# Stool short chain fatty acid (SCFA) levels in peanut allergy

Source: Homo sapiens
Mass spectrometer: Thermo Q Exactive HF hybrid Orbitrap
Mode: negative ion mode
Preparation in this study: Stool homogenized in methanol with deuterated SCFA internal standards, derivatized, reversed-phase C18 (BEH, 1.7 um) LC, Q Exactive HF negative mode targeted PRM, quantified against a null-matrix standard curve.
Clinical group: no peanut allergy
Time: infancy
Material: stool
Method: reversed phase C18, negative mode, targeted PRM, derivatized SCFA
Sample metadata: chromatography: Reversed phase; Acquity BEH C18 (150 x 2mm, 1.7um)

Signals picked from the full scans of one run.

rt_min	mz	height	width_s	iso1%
6.01	351.9014	8.3e3	36	-
6.01	190.9750	6.4e3	4	-
6.01	226.9113	5.8e3	8	-
6.02	235.9906	1.7e4	6	-
6.02	301.9347	9.7e3	36	-
6.02	415.8674	7.4e3	39	-
6.02	290.9716	5.8e3	7	-
6.02	237.9562	5.7e3	13	-
6.02	196.9466	9.3e3	66	-
6.02	304.1057	7.0e3	2	-
6.02	396.8824	5.8e3	5	-
6.02	266.9103	5.4e3	6	-
6.02	200.9193	5.3e3	15	-
6.02	169.0864	5.2e3	9	-
6.02	272.9447	5.0e3	4	-
6.02	350.1114	8.4e3	3	-
6.02	339.9120	7.8e3	3	-
6.02	481.8774	6.8e3	6	-
6.02	340.0823	6.4e3	2	-
6.02	288.9015	6.2e3	6	-
6.02	259.9165	5.2e3	6	-
6.02	194.9664	5.1e3	5	-
6.02	233.9105	5.0e3	9	-
6.02	260.9204	4.9e3	10	-
6.03	226.9000	6.8e3	6	-
6.03	400.9100	6.5e3	4	-
6.03	228.9029	6.2e3	21	-
6.03	367.1014	1.3e4	3	-
6.03	168.9054	8.4e3	2	-
6.04	354.9579	8.9e3	11	-
6.04	354.8967	7.3e3	7	-
6.04	355.8939	6.4e3	14	-
6.04	158.0145	6.2e3	6	-
6.04	416.2426	5.8e3	2	-
6.04	363.8893	5.3e3	2	-
6.04	249.9422	5.0e3	10	-
6.05	163.0394	7.5e3	33	-
6.05	240.9031	6.0e3	6	-
6.05	231.9556	5.7e3	24	-
6.05	179.0345	5.3e3	8	-
6.05	438.8747	5.2e3	7	-
6.05	402.8995	5.0e3	4	-
6.05	174.9141	2.3e4	4	-
6.05	226.8711	6.3e3	13	-
6.05	197.9228	6.2e3	33	-
6.05	250.8878	6.1e3	14	-
6.05	168.9197	4.9e3	2	-
6.06	205.8395	2.5e4	63	-
6.06	215.0097	2.5e4	2	-
6.06	153.9960	1.2e4	4	-
6.06	199.8992	1.2e4	3	-
6.06	273.9237	1.1e4	65	-
6.06	180.8121	8.9e3	20	-
6.06	254.9418	8.2e3	56	-
6.06	339.9108	7.1e3	3	-
6.06	489.8304	6.8e3	13	-
6.06	391.8886	6.7e3	13	-
6.06	165.9312	6.4e3	10	-
6.06	337.8946	6.1e3	3	-
6.06	392.8702	5.3e3	3	-
6.06	401.9263	8.5e3	38	-
6.06	239.0150	7.2e3	54	-
6.06	264.9289	5.7e3	3	-
6.06	171.0195	6.8e3	2	-
6.06	239.1231	4.8e3	4	-
6.07	310.8582	8.1e3	34	-
6.07	488.8952	5.8e3	11	-
6.07	175.9412	5.3e3	7	-
6.07	303.9503	5.1e3	6	-
6.07	174.9149	2.0e4	1	-
6.07	414.8906	5.8e3	7	-
6.08	423.8439	5.0e3	6	-
6.08	266.0787	1.5e4	3	-
6.08	166.9427	6.2e3	6	-
6.08	237.9077	5.1e3	2	-
6.09	207.9843	7.0e3	7	-
6.09	259.9163	6.6e3	3	-
6.09	243.0111	5.6e3	5	-
6.09	410.8132	5.1e3	13	-
6.09	235.9912	1.5e4	4	-
6.10	174.9971	2.1e4	4	-
6.10	307.1053	1.1e4	2	-
6.10	181.0160	1.0e4	7	-
6.10	181.9467	5.8e3	3	-
6.10	190.9752	5.8e3	5	-
6.10	309.1482	2.8e4	3	-
6.10	327.9073	6.3e3	10	-
6.11	199.8991	1.5e4	5	-
6.11	339.9115	7.6e3	4	-
6.11	342.8254	6.9e3	58	-
6.11	300.9196	6.5e3	11	-
6.11	240.9031	5.2e3	5	-
6.11	363.8893	5.0e3	3	-
6.11	308.9076	5.0e3	4	-
6.12	232.7640	9.7e3	19	-
6.12	303.0740	8.7e3	2	-
6.12	168.9197	5.1e3	2	-
6.12	402.8995	5.1e3	12	-
6.12	218.9999	6.8e3	27	-
6.12	266.9104	5.0e3	3	-
